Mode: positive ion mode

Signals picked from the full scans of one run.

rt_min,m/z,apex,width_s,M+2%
9.24,141.962,4.7e1,4,-
9.24,277.181,3.0e1,4,-
9.28,145.934,1.4e1,4,-
9.28,485.278,1.1e1,4,-
9.28,111.517,1.6e1,5,-
9.28,182.984,1.4e1,5,-
9.28,184.981,1.2e1,4,-
9.30,115.968,2.2e1,10,-
9.30,262.130,1.4e1,7,-
9.31,171.993,1.6e1,8,-
9.32,241.880,1.5e1,7,-
9.33,467.269,1.3e1,3,-
9.34,158.003,2.9e1,16,-
9.35,128.952,4.7e1,22,-
9.37,100.505,1.8e1,6,-
9.38,157.999,2.5e1,6,-
9.39,139.986,2.7e1,17,-
9.40,110.016,3.2e1,10,-
9.43,141.960,6.0e1,15,-
9.43,143.957,1.5e1,8,-
9.44,169.969,1.4e1,6,-
9.45,113.964,6.3e1,21,-
9.45,288.290,1.6e1,4,-
9.48,130.007,1.9e1,9,-
9.49,111.520,2.1e1,14,-
9.52,417.234,1.4e1,6,-
9.54,112.015,4.9e1,21,-
9.56,186.956,4.3e1,13,-
9.56,100.506,1.7e1,3,-
9.56,154.988,1.3e1,3,-
9.56,158.001,2.6e1,9,-
9.56,143.963,1.6e1,4,-
9.58,165.983,1.4e1,3,-
9.60,111.983,2.2e1,7,-
9.61,128.951,4.5e1,36,-
9.61,143.957,1.5e1,6,-
9.61,100.508,2.5e1,21,-
9.61,275.196,1.9e1,10,-
9.61,337.269,1.1e1,4,-
9.64,130.966,4.5e1,24,-
9.64,139.989,2.4e1,8,-
9.65,171.989,1.3e1,9,-
9.66,141.958,5.0e1,5,-
9.66,157.998,2.4e1,4,-
9.67,112.963,1.2e1,5,-
9.70,112.958,1.5e1,7,-
9.71,130.011,1.7e1,8,-
9.72,111.517,2.5e1,29,-
9.72,169.980,1.8e1,5,-
9.72,159.968,1.6e1,2,-
9.72,111.979,2.4e1,7,-
9.72,241.878,1.2e1,5,-
9.72,140.995,1.2e1,4,-
9.73,241.886,1.5e1,5,-
9.74,186.953,4.5e1,4,-
9.74,184.986,2.3e1,4,-
9.75,139.989,2.2e1,5,-
9.78,102.013,1.4e1,3,-
9.78,115.964,2.3e1,11,-
9.79,241.882,1.6e1,3,-
9.80,110.019,2.6e1,3,-
9.81,186.960,4.3e1,9,-
9.87,139.987,2.8e1,6,-
9.87,112.518,1.4e1,5,-
9.88,100.507,2.6e1,12,-
9.89,158.005,2.6e1,8,-
9.89,130.008,1.6e1,7,-
9.90,141.963,5.8e1,10,-
9.90,171.992,1.1e1,4,-
9.91,186.955,3.6e1,9,-
9.91,169.975,1.7e1,13,-
9.93,113.964,5.9e1,52,-
9.93,139.985,2.7e1,9,-
9.94,183.078,6.4e1,6,-
9.94,154.991,2.4e1,11,-
9.94,184.980,1.7e1,7,-
9.97,115.962,2.1e1,8,-
9.99,143.960,1.8e1,4,-
10.02,158.000,2.6e1,7,-
10.03,128.953,5.1e1,6,-
10.05,115.968,1.8e1,4,-
10.06,446.252,3.3e1,5,-
10.06,139.982,2.4e1,8,-
10.07,141.959,5.5e1,11,-
10.08,461.265,3.0e1,6,-
10.09,415.209,6.0e1,9,-
10.09,112.516,1.8e1,10,-
10.10,111.519,2.2e1,11,-
10.11,460.267,4.9e1,3,-
10.13,135.114,3.1e1,3,-
10.14,416.209,1.8e1,5,-
10.16,113.015,1.6e1,3,-
10.16,318.303,5.1e1,7,-
10.21,111.982,2.3e1,15,-
10.21,347.301,2.1e1,8,-
10.22,135.119,4.7e1,7,-
10.22,140.993,1.3e1,8,-
10.22,145.933,1.3e1,6,-
10.23,191.179,4.8e1,6,-
10.23,130.966,3.7e1,20,-
10.23,149.131,1.5e1,9,-
10.24,135.115,5.5e1,11,-
10.24,139.984,2.4e1,6,-
10.24,121.100,2.0e1,6,-
10.25,186.956,3.3e1,6,-
10.25,184.980,1.8e1,5,-
10.25,111.519,1.8e1,19,-
10.26,130.007,1.8e1,13,-
10.27,368.142,6.1e1,4,-
10.27,732.288,2.9e1,3,-
10.27,1032.503,2.5e1,9,-
10.28,141.961,4.3e1,4,-
10.28,728.302,1.3e1,5,-
10.29,705.329,5.6e1,4,-
10.29,706.316,5.2e1,3,-
10.29,661.363,2.2e1,7,-
10.30,253.210,1.6e1,7,-
10.31,702.336,2.8e1,4,-
10.31,516.313,2.3e1,6,-
10.31,154.980,1.5e1,5,-
10.31,143.960,1.3e1,7,-
10.32,241.878,1.5e1,3,-
10.32,121.098,1.3e1,4,-
10.32,704.817,3.8e1,4,-
10.32,309.206,2.2e1,7,-
10.32,415.215,1.3e1,4,-
10.33,376.308,3.0e1,6,-
10.34,515.309,5.7e1,9,-
10.34,191.178,3.8e1,5,-
10.34,615.287,2.5e1,4,-
10.34,151.097,2.2e1,4,-
10.34,1044.007,2.1e1,5,-
10.35,376.301,3.0e1,6,-
10.35,731.775,1.8e1,3,-
10.35,772.280,1.1e1,5,-
10.36,366.144,7.1e1,10,-
10.36,715.323,3.5e1,7,-
10.36,569.227,3.2e1,10,-
10.36,568.225,2.7e1,8,-
10.36,243.213,2.6e1,5,-
10.36,262.228,2.5e1,5,-
10.36,1044.494,1.9e1,7,-
10.37,366.140,6.6e1,9,-
10.37,368.139,6.6e1,5,-
10.37,733.294,2.7e1,7,-
10.37,730.782,1.7e1,5,-
10.38,704.317,5.7e1,6,-
10.38,1370.740,2.6e1,4,-
10.38,678.358,2.1e1,3,-
10.38,140.992,1.3e1,5,-
10.40,158.001,2.4e1,8,-
10.40,113.011,1.4e1,4,-
10.42,1032.515,1.9e1,6,-
10.43,381.257,6.7e1,11,-
10.43,141.960,4.6e1,13,-
10.43,391.321,3.2e1,3,-
10.43,145.935,1.6e1,4,-
10.43,135.118,1.3e1,3,-
10.43,130.012,1.2e1,7,-
10.44,130.968,3.3e1,7,-
10.45,477.277,7.2e1,6,-
10.45,128.952,4.6e1,23,-
10.45,452.229,2.6e1,4,-
10.45,1032.534,1.5e1,6,-
10.46,143.961,1.7e1,5,-
10.47,412.207,2.0e1,6,-
10.47,184.988,1.6e1,4,-
10.47,286.624,1.5e1,6,-
10.48,110.018,3.8e1,62,-
10.48,115.965,2.4e1,9,-
10.49,452.241,2.9e1,6,-
10.49,240.098,2.0e1,5,-
10.49,540.299,1.9e1,7,-
10.52,111.983,1.7e1,11,-
10.53,521.263,4.5e1,4,-
10.54,352.320,1.8e1,3,-
10.54,286.615,1.4e1,5,-
10.54,626.779,1.2e1,3,-
10.54,492.259,5.9e1,7,-
10.55,112.960,1.2e1,5,-
10.56,243.211,4.5e1,5,-
10.56,571.250,2.4e1,7,-
10.56,100.011,1.2e1,4,-
10.57,516.317,2.3e1,5,-
10.57,461.265,1.2e1,6,-
10.58,113.962,4.3e1,4,-
10.58,716.321,1.7e1,5,-
10.59,130.969,2.4e1,10,-
10.59,480.295,1.4e1,4,-
10.60,731.769,1.8e1,4,-
10.60,480.311,1.2e1,4,-
10.60,707.305,2.7e1,4,-
10.60,593.242,1.7e1,4,-
10.61,368.147,4.9e1,5,-
10.61,730.785,1.6e1,7,-
10.62,659.353,6.2e1,5,-
10.62,715.330,3.4e1,6,-
10.62,569.236,3.0e1,7,-
10.62,309.203,2.7e1,7,-
10.62,368.639,2.2e1,9,-
10.62,723.419,2.1e1,6,-
10.62,674.322,1.2e1,6,-
10.63,673.297,2.3e1,5,-
10.63,1042.510,1.8e1,7,-
10.64,722.429,5.7e1,5,-
10.64,577.275,3.2e1,5,-
10.64,678.363,2.6e1,7,-
10.64,1044.497,2.0e1,5,-
10.64,779.306,1.7e1,4,-
10.64,572.240,1.5e1,4,-
10.65,368.140,6.3e1,9,-
10.65,704.830,5.1e1,7,-
10.65,1152.638,4.1e1,5,-
10.65,660.354,3.8e1,3,-
10.65,1354.717,1.5e1,4,-
10.65,293.212,2.4e1,6,-
10.65,286.120,2.3e1,7,-
10.66,139.984,2.6e1,6,-
10.66,113.016,1.5e1,7,-
10.67,595.280,5.3e1,10,-
10.68,184.980,1.9e1,3,-
10.69,113.011,1.7e1,6,-
10.70,478.282,2.8e1,7,-
10.70,115.964,1.9e1,6,-
10.71,468.302,2.8e1,8,-
10.71,130.008,1.4e1,9,-
10.71,112.960,1.3e1,5,-
10.73,492.262,5.0e1,6,-
10.73,186.955,3.3e1,14,-
10.73,458.263,1.7e1,4,-
10.74,141.963,4.8e1,5,-
10.74,412.208,2.3e1,5,-
10.76,112.517,1.9e1,12,-
10.77,101.068,1.3e1,4,-
10.78,492.269,5.8e1,4,-
10.78,287.617,1.2e1,4,-
10.81,111.980,1.8e1,15,-
10.82,113.964,4.9e1,37,-
10.85,143.959,2.4e1,12,-
10.85,184.984,2.3e1,13,-
10.87,128.952,3.5e1,19,-
10.87,111.520,2.4e1,25,-
10.88,158.006,2.6e1,6,-
10.90,100.508,2.9e1,52,-
10.91,115.966,2.6e1,9,-
10.92,113.013,1.5e1,2,-
10.93,1016.534,1.6e1,3,-
10.93,169.982,1.3e1,8,-
10.94,113.968,5.0e1,5,-
10.96,111.520,2.5e1,8,-
10.96,158.002,2.3e1,5,-
10.97,141.963,5.0e1,2,-
10.98,154.992,1.6e1,3,-
10.99,331.136,2.8e1,8,-
11.00,348.137,3.2e1,8,-
11.00,595.280,1.8e1,6,-
11.01,335.262,1.3e1,6,-
11.02,259.202,2.1e1,5,-
11.02,112.521,1.3e1,5,-
11.03,577.272,5.9e1,9,-
11.03,143.958,2.3e1,7,-
11.03,553.415,2.1e1,6,-
11.03,351.144,3.9e1,7,-
11.03,776.439,1.5e1,4,-
11.03,349.140,1.2e1,5,-
11.03,149.131,1.2e1,7,-
11.04,241.882,1.4e1,2,-
11.05,139.990,3.5e1,5,-
11.05,531.400,1.4e1,6,-
11.06,130.967,2.5e1,13,-
11.07,154.993,1.9e1,4,-
11.07,430.875,1.3e1,5,-
11.09,182.986,1.6e1,3,-
11.09,661.354,1.3e1,4,-
11.09,113.014,1.7e1,8,-
11.09,355.277,1.6e1,7,-
11.09,470.226,1.3e1,4,-
11.10,527.240,5.5e1,4,-
11.10,143.963,1.7e1,5,-
11.11,775.411,4.2e1,10,-
11.11,792.441,1.6e1,6,-
11.14,558.169,4.3e1,6,-
11.16,141.959,3.8e1,4,-
11.16,100.508,3.0e1,13,-
11.16,184.985,2.1e1,3,-
11.16,562.168,1.6e1,3,-
11.16,154.986,1.6e1,3,-
11.16,113.017,1.3e1,4,-
11.17,111.520,2.1e1,9,-
11.17,158.004,1.9e1,2,-
11.17,281.081,1.7e1,5,-
11.17,112.515,1.6e1,9,-
11.18,775.425,3.3e1,13,-
11.18,186.958,3.1e1,15,-
11.18,307.179,1.7e1,2,-
11.19,558.162,4.6e1,5,-
11.19,1009.495,4.5e1,8,-
11.19,559.174,4.4e1,9,88
11.19,1010.483,2.6e1,7,-
11.20,983.535,2.7e1,4,-
11.20,300.978,1.9e1,4,-
11.22,139.987,3.1e1,10,-
11.23,128.952,2.5e1,21,-
11.23,1024.569,1.8e1,3,-
11.24,534.204,1.4e1,5,-
11.25,635.193,4.5e1,2,-
11.25,240.102,2.5e1,5,-
11.25,110.017,3.9e1,81,-
11.25,335.157,1.5e1,6,-
11.25,536.205,1.3e1,4,-
11.25,111.982,1.2e1,9,-
11.26,955.569,1.6e1,4,-
11.27,143.962,2.2e1,7,-
11.27,547.288,1.7e1,3,-
11.28,130.967,2.8e1,10,-
11.28,186.953,1.8e1,4,-
11.28,143.957,1.6e1,6,-
11.29,113.966,4.3e1,4,-
11.29,619.251,3.3e1,5,-
11.29,287.629,2.4e1,5,-
11.30,412.207,5.3e1,8,-
11.30,542.307,4.5e1,7,-
11.30,113.013,1.3e1,10,-
11.31,1039.637,2.1e1,2,-
11.31,453.232,1.9e1,4,-
11.31,186.959,2.4e1,5,-
11.31,288.627,2.3e1,7,-
11.31,337.158,1.3e1,7,-
11.31,574.255,1.3e1,4,-
11.32,610.240,1.2e1,5,-
11.33,546.351,6.3e1,4,-
11.33,568.228,2.4e1,3,-
11.33,279.230,1.6e1,5,-
11.35,596.299,4.4e1,9,-
11.35,634.204,2.9e1,6,-
11.35,111.518,2.8e1,18,-
11.35,158.001,2.0e1,10,-
11.35,262.220,1.6e1,4,-
11.35,534.340,1.3e1,3,-
11.35,639.193,1.2e1,3,-
11.36,561.268,7.2e1,5,-
11.36,632.184,4.9e1,5,-
11.36,515.319,2.5e1,2,-
11.36,701.369,1.9e1,5,-
11.36,633.189,7.0e1,9,-
11.36,637.185,3.9e1,7,-
11.36,543.258,2.4e1,5,-
11.37,440.270,2.4e1,4,-
11.37,241.883,1.5e1,6,-
11.37,140.992,1.3e1,3,-
11.37,499.312,1.3e1,4,-
11.38,568.210,4.5e1,3,-
11.38,482.324,3.7e1,4,-
11.38,115.962,2.0e1,4,-
11.38,543.771,1.6e1,4,-
11.39,355.277,3.8e1,7,-
11.39,111.521,2.5e1,4,-
11.39,112.516,1.3e1,13,-
11.39,100.009,1.3e1,6,-
11.40,546.358,6.0e1,2,-
11.40,569.239,2.9e1,8,-
11.40,732.293,1.5e1,5,-
11.40,101.069,1.4e1,14,-
11.40,1036.589,1.3e1,5,-
11.41,538.287,5.4e1,4,-
11.41,471.243,1.7e1,4,-
11.41,483.313,1.1e1,4,-
11.42,141.961,5.6e1,10,-
11.42,776.420,1.3e1,3,-
11.43,482.316,4.9e1,4,-
11.44,128.947,1.8e1,4,-
11.46,505.251,5.8e1,4,-
11.46,460.280,4.7e1,4,-
11.47,757.405,2.0e1,5,-
11.47,115.966,1.8e1,5,-
11.47,775.416,4.0e1,8,-
11.47,471.235,2.5e1,5,-
11.47,143.959,2.2e1,11,-
11.48,229.043,2.4e1,4,-
11.48,534.204,2.0e1,5,-
11.48,481.308,1.7e1,5,-
11.49,506.259,2.5e1,9,-
11.49,525.769,1.5e1,4,-
11.49,113.012,1.2e1,6,-
11.50,275.200,4.5e1,5,-
11.50,113.963,4.4e1,18,-
11.50,1035.413,1.5e1,4,-
11.50,282.091,1.2e1,5,-
11.51,507.270,6.2e1,4,-
11.51,470.238,5.8e1,6,-
11.51,542.315,4.6e1,3,-
11.51,775.420,3.7e1,9,-
11.51,955.569,2.5e1,6,-
11.51,288.628,2.3e1,7,-
11.51,562.188,1.9e1,7,-
11.51,130.961,1.5e1,6,-
11.52,259.209,5.0e1,6,-
11.52,337.268,3.9e1,4,-
11.52,559.166,3.4e1,4,-
11.52,184.993,2.4e1,3,-
